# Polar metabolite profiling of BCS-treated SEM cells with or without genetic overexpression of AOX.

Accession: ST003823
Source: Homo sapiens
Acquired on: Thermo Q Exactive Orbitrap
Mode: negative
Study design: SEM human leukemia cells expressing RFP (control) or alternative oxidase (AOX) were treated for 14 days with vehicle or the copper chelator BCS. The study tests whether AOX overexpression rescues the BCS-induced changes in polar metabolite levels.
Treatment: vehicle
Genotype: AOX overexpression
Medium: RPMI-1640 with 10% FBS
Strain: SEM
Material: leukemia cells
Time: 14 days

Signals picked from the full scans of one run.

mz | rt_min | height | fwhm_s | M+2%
293.051 | 9.58 | 5.7e4 | 4 | -
390.080 | 9.59 | 2.4e5 | 10 | -
112.988 | 9.60 | 1.3e6 | 6 | -
121.029 | 9.60 | 9.3e5 | 76 | -
344.060 | 9.60 | 5.0e5 | 9 | -
74.025 | 9.60 | 4.8e5 | 10 | -
124.023 | 9.60 | 1.7e5 | 34 | -
331.046 | 9.60 | 1.5e5 | 6 | -
353.054 | 9.60 | 1.5e5 | 10 | -
409.008 | 9.60 | 1.3e5 | 14 | -
126.020 | 9.60 | 1.3e5 | 13 | -
173.082 | 9.60 | 1.2e5 | 139 | -
276.072 | 9.60 | 1.2e5 | 9 | -
139.004 | 9.60 | 1.1e5 | 7 | -
77.028 | 9.60 | 1.1e5 | 6 | -
247.046 | 9.60 | 9.5e4 | 9 | -
372.038 | 9.60 | 9.3e4 | 12 | -
412.063 | 9.60 | 8.3e4 | 6 | -
409.098 | 9.60 | 7.6e4 | 12 | -
425.003 | 9.60 | 6.9e4 | 10 | -
223.134 | 9.60 | 6.7e4 | 6 | -
103.040 | 9.60 | 6.3e4 | 6 | -
322.980 | 9.60 | 6.2e4 | 7 | -
338.073 | 9.62 | 6.7e4 | 9 | -
315.081 | 9.62 | 6.8e5 | 7 | -
168.028 | 9.62 | 6.3e5 | 12 | -
165.019 | 9.62 | 4.9e5 | 485 | -
147.043 | 9.62 | 2.7e5 | 10 | -
235.170 | 9.62 | 1.8e5 | 42 | -
185.969 | 9.62 | 1.1e5 | 19 | -
315.068 | 9.62 | 1.1e5 | 6 | -
380.047 | 9.62 | 1.0e5 | 10 | -
135.045 | 9.62 | 1.0e5 | 92 | -
111.045 | 9.62 | 8.7e4 | 16 | -
489.069 | 9.62 | 6.8e4 | 16 | -
151.056 | 9.62 | 6.7e4 | 6 | -
507.078 | 9.62 | 6.2e4 | 13 | -
232.946 | 9.62 | 5.6e4 | 4 | -
535.026 | 9.65 | 2.5e5 | 21 | -
134.049 | 9.65 | 2.1e5 | 4 | -
279.939 | 9.65 | 1.6e5 | 9 | -
232.082 | 9.65 | 1.6e5 | 6 | -
278.947 | 9.65 | 1.5e5 | 8 | -
319.048 | 9.65 | 1.2e5 | 13 | -
320.063 | 9.65 | 1.1e5 | 19 | -
199.097 | 9.65 | 1.1e5 | 9 | -
294.083 | 9.65 | 9.3e4 | 11 | -
399.078 | 9.65 | 9.1e4 | 13 | -
402.048 | 9.65 | 7.1e4 | 6 | -
366.042 | 9.65 | 7.1e4 | 10 | -
122.033 | 9.65 | 6.8e4 | 9 | -
239.140 | 9.65 | 6.6e4 | 4 | -
357.134 | 9.65 | 6.2e4 | 3 | -
291.160 | 9.65 | 5.9e4 | 75 | -
321.095 | 9.65 | 5.7e4 | 9 | -
146.040 | 9.67 | 3.6e5 | 4 | -
98.025 | 9.67 | 1.7e5 | 142 | -
131.071 | 9.67 | 1.0e5 | 86 | -
86.025 | 9.67 | 9.1e4 | 15 | -
135.971 | 9.67 | 8.8e4 | 9 | -
397.114 | 9.67 | 7.7e4 | 4 | -
306.985 | 9.69 | 1.0e6 | 3 | -
534.122 | 9.69 | 9.9e5 | 3 | 6
373.039 | 9.69 | 8.8e5 | 3 | -
364.991 | 9.69 | 7.1e5 | 3 | 11
406.009 | 9.69 | 1.3e5 | 3 | -
381.049 | 9.69 | 1.1e5 | 4 | -
363.038 | 9.69 | 1.0e5 | 12 | -
426.937 | 9.69 | 8.1e4 | 4 | -
690.173 | 9.69 | 6.3e4 | 9 | -
260.992 | 9.69 | 6.3e4 | 4 | -
257.981 | 9.70 | 1.2e6 | 3 | -
174.963 | 9.70 | 6.2e5 | 6 | -
175.088 | 9.70 | 4.8e5 | 6 | -
329.112 | 9.70 | 4.1e5 | 7 | -
138.986 | 9.70 | 2.3e5 | 6 | -
350.073 | 9.70 | 2.2e5 | 10 | -
259.985 | 9.70 | 2.0e5 | 3 | -
347.043 | 9.70 | 2.0e5 | 9 | -
550.117 | 9.70 | 2.0e5 | 13 | -
366.068 | 9.70 | 1.9e5 | 13 | -
358.091 | 9.70 | 1.9e5 | 5 | -
185.112 | 9.70 | 1.3e5 | 36 | -
335.043 | 9.70 | 1.3e5 | 3 | -
237.124 | 9.70 | 1.3e5 | 141 | -
717.192 | 9.70 | 1.2e5 | 9 | -
362.993 | 9.70 | 8.1e4 | 6 | -
505.143 | 9.70 | 7.4e4 | 7 | -
173.045 | 9.70 | 6.7e4 | 13 | -
225.149 | 9.70 | 6.5e4 | 9 | -
341.073 | 9.70 | 6.5e4 | 4 | -
154.062 | 9.70 | 5.6e4 | 7 | -
279.233 | 9.70 | 5.4e4 | 4 | -
688.213 | 9.72 | 7.4e4 | 6 | -
78.959 | 9.72 | 8.7e5 | 6 | -
156.030 | 9.72 | 1.3e5 | 6 | -
146.025 | 9.72 | 1.1e5 | 161 | -
173.118 | 9.72 | 9.6e4 | 18 | -
337.094 | 9.72 | 8.0e4 | 7 | -
233.030 | 9.72 | 7.6e4 | 3 | -
568.130 | 9.72 | 7.5e4 | 14 | -
232.946 | 9.72 | 7.0e4 | 4 | -
137.041 | 9.75 | 1.3e6 | 6 | -
112.988 | 9.75 | 7.6e5 | 6 | -
435.078 | 9.75 | 6.1e5 | 16 | 5
130.051 | 9.75 | 5.6e5 | 12 | -
154.027 | 9.75 | 3.9e5 | 12 | -
242.080 | 9.75 | 3.6e5 | 10 | -
284.267 | 9.75 | 2.0e5 | 173 | -
114.019 | 9.75 | 2.0e5 | 16 | -
228.064 | 9.75 | 2.0e5 | 12 | -
88.040 | 9.75 | 1.3e5 | 16 | -
261.073 | 9.75 | 1.2e5 | 9 | -
229.958 | 9.75 | 1.0e5 | 16 | -
131.082 | 9.75 | 9.2e4 | 9 | -
193.008 | 9.75 | 9.0e4 | 42 | -
280.035 | 9.77 | 4.0e5 | 9 | -
312.085 | 9.77 | 8.6e4 | 7 | -
168.043 | 9.77 | 1.2e6 | 13 | -
122.985 | 9.77 | 5.8e5 | 10 | -
152.012 | 9.77 | 3.6e5 | 10 | -
218.035 | 9.77 | 2.2e5 | 12 | -
95.962 | 9.77 | 2.1e5 | 13 | -
167.035 | 9.77 | 1.1e5 | 9 | -
96.009 | 9.77 | 9.9e4 | 40 | -
427.125 | 9.77 | 9.7e4 | 7 | -
175.037 | 9.77 | 9.5e4 | 7 | -
126.020 | 9.77 | 8.5e4 | 18 | -
226.048 | 9.77 | 8.2e4 | 9 | -
174.088 | 9.77 | 7.7e4 | 6 | -
365.125 | 9.77 | 7.4e4 | 8 | -
98.974 | 9.77 | 6.8e4 | 6 | -
123.993 | 9.77 | 6.7e4 | 7 | -
160.061 | 9.77 | 6.1e4 | 7 | -
548.190 | 9.79 | 1.1e5 | 6 | -
145.014 | 9.80 | 8.5e5 | 10 | -
197.977 | 9.80 | 1.7e5 | 15 | -
172.958 | 9.80 | 1.0e5 | 12 | -
220.032 | 9.80 | 8.8e4 | 10 | -
187.061 | 9.80 | 7.9e4 | 13 | -
303.044 | 9.80 | 7.8e4 | 12 | -
148.994 | 9.80 | 5.8e4 | 9 | -
205.035 | 9.80 | 5.8e4 | 10 | -
153.989 | 9.80 | 5.7e4 | 7 | -
261.061 | 9.80 | 5.6e4 | 12 | -
136.040 | 9.82 | 2.7e5 | 380 | -
133.033 | 9.82 | 1.1e5 | 10 | -
129.030 | 9.82 | 9.4e4 | 24 | -
163.113 | 9.82 | 6.9e4 | 22 | -
337.041 | 9.82 | 6.8e4 | 27 | -
211.097 | 9.82 | 5.6e4 | 7 | -
374.086 | 9.84 | 1.8e5 | 23 | -
134.047 | 9.85 | 2.6e5 | 19 | -
241.217 | 9.85 | 1.4e5 | 179 | -
869.192 | 9.85 | 1.3e5 | 7 | -
184.038 | 9.85 | 8.6e4 | 12 | -
81.046 | 9.85 | 7.7e4 | 13 | -
122.033 | 9.85 | 6.1e4 | 10 | -
154.087 | 9.85 | 6.1e4 | 12 | -
686.125 | 9.87 | 8.1e5 | 9 | 11
300.049 | 9.87 | 2.0e5 | 10 | -
689.128 | 9.87 | 1.5e5 | 11 | -
149.045 | 9.87 | 1.1e5 | 27 | -
197.912 | 9.87 | 7.7e4 | 48 | -
125.024 | 9.87 | 6.5e4 | 22 | -
251.024 | 9.90 | 2.8e5 | 12 | -
249.149 | 9.90 | 1.8e5 | 505 | -
197.994 | 9.90 | 1.2e5 | 18 | -
193.035 | 9.90 | 1.1e5 | 16 | -
153.990 | 9.90 | 1.0e5 | 13 | -
154.003 | 9.90 | 8.6e4 | 15 | -
509.057 | 9.90 | 7.0e4 | 12 | -
145.123 | 9.90 | 6.4e4 | 12 | -
174.012 | 9.90 | 6.1e4 | 18 | -
90.028 | 9.90 | 5.5e4 | 12 | -
286.050 | 9.90 | 5.4e4 | 10 | -
334.125 | 9.92 | 6.0e4 | 10 | -
309.060 | 9.92 | 5.5e4 | 9 | -
155.000 | 9.92 | 1.0e6 | 15 | -
155.993 | 9.92 | 7.1e5 | 16 | -
507.061 | 9.92 | 6.9e5 | 10 | -
197.978 | 9.92 | 2.1e5 | 27 | -
197.978 | 9.92 | 1.9e5 | 27 | -
473.081 | 9.92 | 1.6e5 | 12 | -
308.068 | 9.92 | 1.2e5 | 9 | -
166.015 | 9.92 | 8.9e4 | 46 | -
319.040 | 9.92 | 6.9e4 | 12 | -
508.054 | 9.94 | 3.2e5 | 10 | -
218.030 | 9.95 | 3.7e5 | 27 | -
525.036 | 9.95 | 3.0e5 | 12 | -
293.176 | 9.95 | 2.8e5 | 502 | -
675.073 | 9.95 | 1.4e5 | 8 | 15
191.010 | 9.95 | 1.4e5 | 9 | -
197.057 | 9.95 | 1.3e5 | 12 | -
306.066 | 9.95 | 1.2e5 | 10 | -
489.075 | 9.95 | 7.6e4 | 10 | -
226.083 | 9.95 | 7.4e4 | 12 | -
198.061 | 9.95 | 7.4e4 | 13 | -
412.064 | 9.95 | 7.4e4 | 9 | -
227.129 | 9.95 | 6.9e4 | 4 | -
528.040 | 9.95 | 6.7e4 | 12 | -
249.061 | 9.95 | 6.5e4 | 11 | -
100.988 | 9.95 | 6.2e4 | 9 | -
260.071 | 9.95 | 6.2e4 | 10 | -
381.045 | 9.97 | 2.7e5 | 10 | -
166.040 | 9.97 | 1.1e5 | 155 | -
717.066 | 9.97 | 8.9e4 | 10 | -
250.145 | 9.97 | 8.6e4 | 7 | -
236.037 | 9.97 | 8.2e4 | 12 | -
267.072 | 9.97 | 8.2e4 | 13 | -
382.080 | 9.97 | 7.3e4 | 13 | -
197.973 | 9.97 | 6.8e4 | 13 | -
123.015 | 9.97 | 6.4e4 | 25 | -
432.079 | 9.97 | 6.1e4 | 15 | -
213.001 | 9.97 | 6.0e4 | 7 | -
363.034 | 9.99 | 4.6e5 | 10 | -
197.996 | 10.00 | 1.8e5 | 28 | -
175.032 | 10.00 | 1.6e5 | 15 | -
147.035 | 10.00 | 9.3e4 | 6 | -
392.095 | 10.00 | 9.2e4 | 13 | -
172.142 | 10.00 | 7.5e4 | 12 | -
431.076 | 10.02 | 2.5e5 | 15 | -
115.076 | 10.02 | 9.0e5 | 55 | -
101.061 | 10.02 | 3.7e5 | 592 | -
475.066 | 10.02 | 2.0e5 | 15 | -
129.024 | 10.02 | 1.1e5 | 13 | -
213.149 | 10.02 | 8.2e4 | 97 | -
187.061 | 10.02 | 7.5e4 | 7 | -
145.123 | 10.02 | 6.8e4 | 6 | -
307.212 | 10.02 | 6.3e4 | 16 | -
446.033 | 10.02 | 5.7e4 | 10 | -
127.999 | 10.05 | 2.2e5 | 27 | -
566.113 | 10.05 | 1.7e5 | 18 | -
339.057 | 10.05 | 1.6e5 | 12 | -
144.111 | 10.05 | 1.0e5 | 167 | -
93.001 | 10.05 | 8.8e4 | 61 | -
99.045 | 10.05 | 8.1e4 | 36 | -
190.949 | 10.05 | 8.0e4 | 23 | -
142.051 | 10.05 | 7.9e4 | 26 | -
208.986 | 10.05 | 7.7e4 | 10 | -
259.022 | 10.05 | 7.2e4 | 7 | -
189.052 | 10.05 | 6.4e4 | 21 | -
173.045 | 10.05 | 5.4e4 | 9 | -
145.014 | 10.07 | 1.2e6 | 4 | -
71.014 | 10.07 | 5.7e5 | 25 | -
164.056 | 10.07 | 4.7e5 | 22 | -
584.124 | 10.07 | 2.2e5 | 15 | -
361.039 | 10.07 | 1.5e5 | 17 | -
208.046 | 10.07 | 9.7e4 | 19 | -
220.147 | 10.07 | 8.5e4 | 6 | -
216.020 | 10.07 | 8.4e4 | 18 | -
602.134 | 10.07 | 8.0e4 | 15 | -
170.028 | 10.07 | 7.6e4 | 77 | -
155.108 | 10.07 | 7.3e4 | 13 | -
211.134 | 10.07 | 6.3e4 | 9 | -
251.165 | 10.07 | 5.8e4 | 6 | -
293.997 | 10.07 | 5.7e4 | 4 | -
83.014 | 10.10 | 9.5e5 | 20 | -
210.034 | 10.10 | 8.0e5 | 18 | -
88.012 | 10.10 | 2.4e5 | 21 | -
392.052 | 10.10 | 1.7e5 | 17 | -
96.977 | 10.10 | 1.5e5 | 116 | -
175.017 | 10.10 | 1.4e5 | 7 | -
100.012 | 10.10 | 1.3e5 | 25 | -
175.086 | 10.10 | 9.9e4 | 9 | -
200.174 | 10.10 | 9.2e4 | 151 | -
103.040 | 10.10 | 8.8e4 | 59 | -
135.971 | 10.10 | 8.3e4 | 10 | -
331.048 | 10.10 | 6.4e4 | 4 | -
224.028 | 10.10 | 6.0e4 | 4 | -
149.024 | 10.10 | 5.8e4 | 7 | -
148.994 | 10.10 | 5.8e4 | 13 | -
436.054 | 10.10 | 5.7e4 | 12 | -
390.036 | 10.12 | 9.4e5 | 16 | -
420.071 | 10.12 | 5.1e5 | 15 | -
365.054 | 10.12 | 5.1e5 | 8 | -
347.043 | 10.12 | 4.2e5 | 9 | -
423.039 | 10.12 | 3.9e5 | 18 | -
441.049 | 10.12 | 3.4e5 | 15 | -
217.016 | 10.12 | 2.6e5 | 21 | -
213.186 | 10.12 | 1.6e5 | 173 | -
166.044 | 10.12 | 1.6e5 | 24 | -
346.046 | 10.12 | 9.7e4 | 6 | -
377.017 | 10.12 | 9.3e4 | 24 | -
93.019 | 10.12 | 8.7e4 | 87 | -
441.069 | 10.12 | 8.7e4 | 12 | -
599.019 | 10.12 | 7.8e4 | 9 | -
444.016 | 10.12 | 7.7e4 | 18 | -
177.004 | 10.12 | 7.5e4 | 23 | -
122.033 | 10.12 | 7.1e4 | 12 | -
412.050 | 10.12 | 7.0e4 | 9 | -
198.060 | 10.12 | 6.7e4 | 7 | -
275.041 | 10.12 | 6.6e4 | 18 | -
130.023 | 10.15 | 1.1e6 | 21 | -
143.108 | 10.15 | 1.1e6 | 61 | -
112.988 | 10.15 | 9.7e5 | 13 | -
193.024 | 10.15 | 4.0e5 | 24 | -
87.045 | 10.15 | 3.9e5 | 350 | -
112.012 | 10.15 | 2.8e5 | 19 | -
149.034 | 10.15 | 2.6e5 | 16 | -
152.980 | 10.15 | 2.3e5 | 27 | -
191.029 | 10.15 | 2.2e5 | 22 | -
403.062 | 10.15 | 1.8e5 | 16 | -
191.012 | 10.15 | 1.8e5 | 13 | -
502.980 | 10.15 | 1.7e5 | 7 | -
461.024 | 10.15 | 1.4e5 | 9 | -
191.008 | 10.15 | 1.0e5 | 9 | -
127.040 | 10.15 | 8.5e4 | 13 | -
221.082 | 10.15 | 8.4e4 | 4 | -
251.017 | 10.15 | 8.3e4 | 18 | -
183.971 | 10.15 | 7.9e4 | 6 | -
348.046 | 10.15 | 7.7e4 | 7 | -
86.033 | 10.15 | 7.6e4 | 7 | -
381.542 | 10.15 | 7.6e4 | 8 | -
227.165 | 10.15 | 6.0e4 | 3 | -
358.993 | 10.15 | 5.5e4 | 18 | -
263.017 | 10.15 | 5.4e4 | 4 | -
443.013 | 10.17 | 4.2e5 | 13 | -
520.990 | 10.17 | 2.0e5 | 12 | -
487.020 | 10.17 | 9.1e4 | 15 | -
425.003 | 10.17 | 4.2e5 | 12 | -
281.248 | 10.17 | 3.3e5 | 3 | -
130.998 | 10.17 | 2.9e5 | 23 | -
343.029 | 10.17 | 2.0e5 | 21 | -
364.057 | 10.17 | 1.6e5 | 6 | -
395.027 | 10.17 | 1.3e5 | 18 | -
481.039 | 10.17 | 1.3e5 | 9 | -
279.233 | 10.17 | 1.2e5 | 4 | -
428.027 | 10.17 | 1.1e5 | 9 | -
177.040 | 10.17 | 1.0e5 | 17 | -
146.983 | 10.17 | 9.3e4 | 14 | -
217.035 | 10.17 | 8.9e4 | 9 | -
617.032 | 10.17 | 8.8e4 | 9 | -
505.030 | 10.17 | 7.6e4 | 11 | -
539.001 | 10.17 | 7.6e4 | 12 | -
440.999 | 10.17 | 7.3e4 | 14 | -
323.029 | 10.17 | 6.7e4 | 10 | -
128.981 | 10.17 | 6.3e4 | 11 | -
125.097 | 10.17 | 6.1e4 | 6 | -
362.042 | 10.17 | 6.0e4 | 15 | -
609.086 | 10.17 | 6.0e4 | 11 | -
313.044 | 10.17 | 5.8e4 | 7 | -
820.087 | 10.20 | 1.5e5 | 11 | -
346.056 | 10.20 | 1.1e5 | 13 | -
313.004 | 10.20 | 7.7e4 | 22 | -
640.031 | 10.20 | 6.8e4 | 15 | -
379.030 | 10.20 | 6.4e4 | 15 | -
201.077 | 10.20 | 6.0e4 | 16 | -
137.940 | 10.20 | 5.9e4 | 6 | -
167.038 | 10.20 | 5.5e4 | 6 | -
302.533 | 10.22 | 8.0e5 | 9 | -
405.029 | 10.22 | 2.4e5 | 19 | -
191.027 | 10.22 | 1.6e5 | 27 | -
361.018 | 10.22 | 1.2e5 | 7 | -
169.016 | 10.22 | 9.7e4 | 90 | -
258.038 | 10.22 | 9.5e4 | 6 | -
145.087 | 10.22 | 8.9e4 | 29 | -
454.571 | 10.22 | 8.6e4 | 7 | -
559.097 | 10.22 | 6.2e4 | 12 | -
81.046 | 10.22 | 6.1e4 | 35 | -
147.077 | 10.22 | 6.1e4 | 8 | -
191.090 | 10.22 | 6.0e4 | 9 | -
126.020 | 10.22 | 5.8e4 | 10 | -
628.059 | 10.24 | 1.5e5 | 11 | -
341.073 | 10.25 | 4.6e5 | 26 | -
613.142 | 10.25 | 2.7e5 | 9 | -
281.028 | 10.25 | 1.5e5 | 19 | -
320.062 | 10.25 | 1.0e5 | 23 | -
390.981 | 10.25 | 8.0e4 | 31 | -
227.961 | 10.25 | 7.5e4 | 10 | -
303.536 | 10.25 | 7.3e4 | 6 | -
253.050 | 10.25 | 7.3e4 | 9 | -
124.040 | 10.25 | 6.5e4 | 14 | -
235.027 | 10.25 | 6.5e4 | 14 | -
197.973 | 10.25 | 6.4e4 | 18 | -
211.134 | 10.25 | 6.3e4 | 84 | -
200.974 | 10.25 | 5.8e4 | 12 | -
118.998 | 10.25 | 5.5e4 | 23 | -
426.955 | 10.27 | 7.0e5 | 18 | 8
504.009 | 10.27 | 7.0e4 | 9 | -
112.988 | 10.27 | 5.8e5 | 6 | -
175.016 | 10.27 | 1.3e5 | 9 | -
294.993 | 10.27 | 1.3e5 | 18 | -
153.092 | 10.27 | 7.8e4 | 122 | -
183.971 | 10.27 | 6.6e4 | 11 | -
424.042 | 10.30 | 4.5e5 | 19 | -
406.031 | 10.30 | 3.2e5 | 12 | -
141.092 | 10.30 | 9.8e4 | 73 | -
209.019 | 10.30 | 7.2e4 | 11 | -
247.967 | 10.30 | 6.9e4 | 9 | -
141.056 | 10.30 | 6.3e4 | 14 | -
233.011 | 10.30 | 6.2e4 | 9 | -
372.971 | 10.30 | 5.7e4 | 29 | -
204.999 | 10.30 | 5.6e4 | 15 | -
399.042 | 10.32 | 1.3e5 | 9 | -
96.009 | 10.32 | 8.5e4 | 35 | -
154.981 | 10.32 | 8.1e4 | 14 | -
114.056 | 10.32 | 7.2e4 | 9 | -
111.045 | 10.32 | 7.2e4 | 53 | -
208.986 | 10.32 | 6.8e4 | 18 | -
